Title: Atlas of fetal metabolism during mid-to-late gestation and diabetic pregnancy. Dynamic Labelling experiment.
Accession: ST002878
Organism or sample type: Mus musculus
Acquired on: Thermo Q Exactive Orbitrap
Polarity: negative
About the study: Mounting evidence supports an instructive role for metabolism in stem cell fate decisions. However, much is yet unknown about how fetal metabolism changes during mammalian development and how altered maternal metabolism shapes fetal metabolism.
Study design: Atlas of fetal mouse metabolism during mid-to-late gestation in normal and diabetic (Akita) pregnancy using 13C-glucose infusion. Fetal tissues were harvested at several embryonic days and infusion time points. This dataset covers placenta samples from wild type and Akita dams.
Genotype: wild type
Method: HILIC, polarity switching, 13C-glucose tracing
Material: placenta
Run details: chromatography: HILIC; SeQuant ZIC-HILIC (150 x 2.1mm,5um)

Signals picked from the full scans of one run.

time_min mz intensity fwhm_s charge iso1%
1.64 299.2582 2.5e5 12 - -
1.64 197.1535 2.4e5 16 - -
1.69 697.2890 1.6e6 12 1 39
1.69 619.2867 1.1e6 9 1 31
1.69 171.1377 8.8e5 12 1 8
1.69 599.3182 3.8e5 9 - -
1.69 766.5372 3.1e5 12 1 48
1.69 722.5106 3.1e5 12 - -
1.69 253.1438 2.5e5 22 - -
1.74 157.1220 3.2e6 12 1 9
1.74 143.1063 2.9e6 9 1 10
1.74 308.2951 1.6e6 12 1 24
1.74 321.0428 1.3e6 9 - -
1.74 186.1122 9.2e5 12 - -
1.74 866.5527 5.9e5 18 1 59
1.74 336.3262 5.8e5 12 - -
1.74 310.3103 4.8e5 12 - -
1.74 233.1534 2.5e5 12 - -
1.74 155.1064 2.4e5 15 - -
1.74 698.5560 2.2e5 12 1 44
1.74 536.5030 2.2e5 15 - -
1.79 280.2636 2.8e8 12 1 19
1.79 278.2483 3.2e7 12 1 19
1.79 254.2481 1.7e7 12 1 18
1.79 282.2792 8.9e6 12 1 21
1.79 292.2274 4.2e6 12 1 21
1.79 205.1586 3.2e6 12 1 16
1.79 199.0059 1.7e6 12 - -
1.79 296.2586 1.5e6 12 1 16
1.79 842.5528 1.3e6 21 1 56
1.79 243.1705 1.1e6 9 - -
1.79 361.2008 1.0e6 9 - -
1.79 480.3078 9.9e5 15 1 25
1.79 818.5530 9.2e5 18 1 57
1.79 324.2536 7.9e5 12 1 14
1.79 242.1752 7.3e5 12 - -
1.79 294.2428 7.2e5 12 - -
1.79 70.0659 6.8e5 12 - -
1.79 276.2330 4.6e5 12 - -
1.79 524.2762 4.3e5 12 - -
1.79 500.2764 4.0e5 9 - -
1.79 310.2376 3.4e5 12 - -
1.79 868.5670 3.4e5 18 1 57
1.79 223.0274 3.2e5 15 - -
1.79 462.2972 3.0e5 9 - -
1.79 792.5376 2.9e5 18 1 51
1.79 148.9512 2.7e5 9 - -
1.79 239.0590 2.6e5 15 - -
1.79 308.2591 2.5e5 12 - -
1.79 464.3132 2.4e5 12 - -
1.79 163.0749 2.1e5 9 - -
1.79 840.5372 2.0e5 15 1 42
1.79 211.1329 2.0e5 15 - -
1.84 452.2768 1.2e6 12 - -
1.84 763.5583 1.1e6 18 1 47
1.84 436.2818 1.1e6 12 - -
1.84 226.2166 1.0e6 12 - -
1.84 129.0906 1.0e6 12 - -
1.84 314.2691 8.4e5 9 - -
1.84 514.2824 6.2e5 9 - -
1.84 870.5838 5.9e5 24 1 50
1.84 417.1542 5.4e5 9 - -
1.84 820.5678 5.2e5 21 1 43
1.84 312.2536 5.1e5 12 - -
1.84 761.5428 5.1e5 15 1 34
1.84 846.5838 4.8e5 21 1 49
1.84 794.5530 3.2e5 21 1 44
1.84 478.2922 2.7e5 12 1 28
1.84 171.1013 2.0e5 21 - -
1.88 437.2660 2.7e6 12 1 23
1.88 604.3236 1.2e6 12 1 35
1.88 229.1547 9.5e5 9 - -
1.88 165.0395 6.5e5 12 - -
1.88 313.1187 5.8e5 15 - -
1.88 628.3234 5.3e5 9 - -
1.88 459.2486 4.6e5 12 - -
1.88 463.2820 4.5e5 12 - -
1.88 522.3546 3.2e5 12 - -
1.88 485.2635 2.0e5 12 - -
1.88 481.2316 1.8e5 12 - -
1.94 556.3236 1.6e7 12 1 29
1.94 584.3549 8.7e6 12 1 31
1.94 409.2348 6.3e6 12 1 20
1.94 129.0543 5.0e6 12 - -
1.94 115.0750 3.2e6 12 - -
1.94 580.3237 1.7e6 12 1 33
1.94 435.2504 1.5e6 12 1 26
1.94 582.3396 1.1e6 12 1 34
1.94 431.2165 8.9e5 9 - -
1.94 457.2333 5.4e5 12 - -
1.94 328.2483 4.1e5 12 - -
1.94 540.3288 3.8e5 12 - -
1.94 152.9941 2.5e5 12 - -
1.94 157.0855 2.1e5 15 - -
1.99 112.9841 1.6e6 9 - -
1.99 202.1073 1.4e6 9 - -
1.99 247.1113 1.1e6 9 - -
1.99 170.1173 9.7e5 15 1 9
1.99 407.2790 8.1e5 13 - -
1.99 267.1132 3.5e5 13 - -
1.99 345.2059 2.9e5 13 - -
1.99 378.2401 2.1e5 9 - -
2.04 131.0699 4.4e6 13 - -
2.04 172.9901 4.3e6 13 - -
2.04 135.0437 2.8e6 13 1 7
2.04 172.0966 1.2e6 13 - -
2.04 136.0389 2.2e5 16 - -
2.09 121.0281 1.1e7 17 1 7
2.09 178.0497 1.9e6 10 - -
2.09 190.0531 1.9e6 10 - -
2.09 117.0543 1.7e6 10 - -
2.09 186.1123 6.7e5 13 - -
2.09 231.1339 6.6e5 10 - -
2.09 199.1440 5.8e5 10 - -
2.09 187.1075 5.1e5 10 - -
2.09 116.9271 4.0e5 60 - -
2.09 115.0386 3.3e5 13 - -
2.09 188.0916 2.9e5 10 - -
2.09 134.8932 2.2e5 13 - -
2.09 277.9237 2.1e5 87 - -
2.09 258.1451 1.9e5 10 - -
2.15 334.8950 5.4e5 103 - -
2.15 400.8664 4.7e5 64 1 5
2.15 440.8588 1.9e5 87 - -
2.26 188.9850 1.4e6 10 - -
2.26 183.0650 1.1e6 20 1 9
2.26 148.9995 6.5e5 16 1 4
2.26 91.0207 2.1e5 20 - -
2.31 210.0066 2.6e5 27 1 6
2.37 194.0116 3.0e5 27 1 10
2.42 134.0458 4.5e5 27 1 5
2.60 83.0237 2.2e5 24 - -
2.65 121.0393 3.5e5 17 1 5
2.71 204.0654 9.6e5 24 1 11
2.82 151.0499 2.1e5 20 - -
2.94 212.0012 3.3e6 14 1 8
2.94 189.0326 3.2e5 44 1 7
2.94 155.0448 1.8e5 44 1 8
2.99 190.0708 2.1e5 40 1 17
3.05 218.1023 1.7e6 61 1 9
3.05 89.0229 1.1e6 10 - -
3.05 130.0495 3.4e5 44 - -
3.10 92.0330 8.9e5 10 - -
3.10 110.9743 2.9e5 17 - -
3.16 166.0166 1.8e6 27 1 5
3.33 181.0493 1.6e6 27 1 8
3.33 111.0185 1.3e6 20 1 9
3.33 196.0272 2.8e5 30 1 10
3.38 103.0386 9.8e5 77 1 10
3.44 134.0457 3.8e5 33 1 5
3.44 160.0600 2.0e5 47 - -
3.49 89.0198 1.2e6 26 1 14
3.49 89.0207 8.3e5 23 - -
3.49 89.0319 2.4e5 23 - -
3.49 89.0179 1.8e5 23 - -
3.55 89.0229 1.8e8 23 1 0
3.55 92.0329 5.7e7 20 1 0
3.55 90.0263 2.5e7 16 1 0
3.55 187.0406 5.1e6 23 - -
3.55 190.0506 2.6e6 23 1 13
3.55 188.0439 1.3e6 23 - -
3.55 186.0442 1.2e6 23 - -
3.55 189.0473 8.6e5 23 - -
3.55 87.0074 6.7e5 23 1 14
3.55 189.0541 6.1e5 23 1 13
3.55 193.0607 3.0e5 23 - -
3.55 188.0504 2.1e5 23 - -
3.60 92.0329 5.4e7 23 1 0
3.60 89.0258 1.3e6 23 1 14
3.60 89.0252 1.1e6 26 - -
3.60 89.0190 3.9e5 23 - -
3.60 89.0275 2.8e5 23 - -
3.66 317.1242 2.1e5 30 1 20
3.77 94.9792 1.4e6 70 - -
3.82 164.0703 1.6e7 13 1 10
3.82 152.0009 1.9e6 23 1 3
3.82 147.0437 1.2e6 13 - -
3.82 112.0502 7.0e5 23 1 4
3.82 119.0335 4.8e5 19 - -
3.82 249.0483 4.4e5 13 - -
3.88 146.9645 7.0e5 10 - -
3.98 156.1016 2.1e5 29 1 8
3.98 217.0818 1.9e5 36 - -
4.03 111.0186 5.8e5 19 1 14
4.09 245.0769 1.9e5 23 1 12
4.14 157.0118 3.2e5 20 1 6
4.14 151.0070 2.8e5 17 - -
4.20 128.0339 3.8e6 23 1 7
4.20 135.0298 1.7e6 20 1 6
4.25 94.9792 1.3e6 29 - -
4.25 160.0601 3.4e5 20 1 9
4.25 190.0497 2.7e5 16 - -
4.25 187.0711 1.8e5 29 1 17
4.31 130.0858 1.3e7 16 1 6
4.31 146.0445 1.9e6 23 1 6
4.31 116.0339 2.8e5 26 1 4
4.36 124.9900 4.2e6 13 1 2
4.36 189.0392 8.3e5 20 1 8
4.36 142.0859 4.1e5 23 1 7
4.42 193.0705 2.1e6 23 1 8
